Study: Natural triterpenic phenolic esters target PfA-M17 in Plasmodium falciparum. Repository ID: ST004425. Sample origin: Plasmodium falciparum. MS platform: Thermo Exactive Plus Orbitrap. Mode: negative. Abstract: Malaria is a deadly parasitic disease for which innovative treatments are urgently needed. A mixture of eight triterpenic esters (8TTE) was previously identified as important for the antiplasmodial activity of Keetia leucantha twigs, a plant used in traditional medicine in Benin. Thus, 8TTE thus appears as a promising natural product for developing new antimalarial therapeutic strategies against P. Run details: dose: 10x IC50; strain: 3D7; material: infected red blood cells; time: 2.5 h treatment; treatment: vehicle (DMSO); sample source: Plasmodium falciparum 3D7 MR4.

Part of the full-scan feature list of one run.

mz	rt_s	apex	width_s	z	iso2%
245.114	651	1.3e6	7	1	-
218.139	652	2.1e6	20	-	-
117.019	652	1.2e6	3	-	-
200.165	655	1.7e6	33	-	-
177.076	656	2.9e6	11	-	-
233.102	657	9.2e5	21	-	-
118.022	658	1.7e6	2	-	-
485.134	658	1.5e6	6	1	4
199.022	660	3.0e6	4	1	-
118.022	661	3.0e6	5	1	-
257.027	661	2.1e6	5	1	1
199.022	662	2.8e6	3	1	-
423.151	662	8.0e5	6	1	-
117.021	664	7.7e5	5	-	-
217.002	665	3.4e6	7	-	-
372.140	665	2.6e6	5	1	1
218.139	665	2.2e6	5	-	-
332.146	666	1.0e6	6	1	-
219.087	668	8.2e5	6	-	-
117.055	668	6.0e5	28	1	-
217.107	669	9.8e5	80	-	-
218.139	671	2.2e6	5	-	-
352.063	672	6.2e5	6	1	9
217.002	672	2.9e6	5	-	-
218.139	675	2.3e6	5	-	-
209.058	675	1.1e6	10	-	-
218.139	677	2.3e6	3	-	-
200.165	677	2.0e6	22	-	-
195.033	679	9.7e5	2	-	-
169.048	682	4.9e6	10	-	-
195.033	682	3.9e6	4	1	5
218.139	682	2.3e6	4	-	-
275.202	683	9.5e5	37	-	-
276.198	685	3.9e6	36	1	5
122.024	685	1.5e6	2	-	-
129.055	685	1.5e6	8	1	-
215.184	688	4.1e6	42	-	-
122.024	688	3.7e6	5	1	-
209.058	689	3.4e6	11	-	-
218.103	689	1.4e6	2	-	-
296.183	692	1.6e6	47	1	-
390.285	692	6.3e5	57	1	-
324.215	692	5.5e5	32	-	-
218.103	692	2.8e6	3	1	-
159.066	692	1.8e6	8	1	-
209.058	695	4.5e6	6	-	-
344.280	700	6.6e5	56	-	-
245.034	701	1.3e6	37	1	-
211.074	701	6.6e5	73	-	-
279.082	702	1.0e6	27	-	-
273.065	702	6.4e5	31	-	-
210.062	702	5.5e5	43	-	-
275.088	702	9.4e5	6	1	-
209.058	703	5.5e6	23	-	-
211.055	703	1.8e6	20	-	-
251.051	703	1.4e6	30	-	-
197.079	704	5.5e6	30	-	-
262.165	704	1.2e6	50	1	-
242.176	704	1.0e6	38	1	-
208.074	704	9.6e5	50	-	-
260.150	706	1.7e6	17	-	-
261.072	706	5.3e6	5	1	1
243.061	707	5.5e5	8	1	-
219.087	707	1.8e6	58	-	-
359.156	708	8.4e5	6	1	-
346.125	710	3.0e6	6	1	-
211.055	711	1.8e6	24	-	-
490.178	712	5.9e5	7	1	-
229.046	713	1.1e6	7	1	-
290.160	713	8.0e5	45	1	-
269.038	713	5.9e5	8	1	-
277.128	714	8.2e5	42	-	-
304.078	715	1.5e6	6	1	-
388.270	715	1.2e6	40	-	-
488.235	716	4.4e6	5	1	3
262.129	716	1.3e6	41	1	-
132.030	717	3.0e6	2	-	-
318.093	719	1.0e6	9	1	-
275.088	720	2.9e6	7	1	-
131.035	720	1.2e6	16	1	-
175.031	720	1.2e6	3	-	-
197.079	722	3.2e6	2	-	-
257.039	722	1.7e6	8	1	-
373.060	722	1.5e6	6	1	-
158.009	722	9.2e5	6	-	-
285.070	722	8.6e5	8	-	-
359.156	722	6.2e5	6	1	-
360.140	723	7.7e5	7	1	-
175.040	724	6.7e5	6	-	-
161.045	724	5.6e5	10	-	-
363.034	724	1.2e6	6	1	-
197.079	725	4.3e6	3	-	-
147.029	726	7.8e5	10	-	-
304.078	727	8.4e5	9	-	-
361.099	727	6.2e5	7	1	-
261.072	728	3.3e6	8	1	-
172.098	728	1.8e6	50	-	-
389.167	728	1.4e6	6	1	-
226.144	728	1.0e6	79	-	-
270.170	728	9.5e5	415	-	-
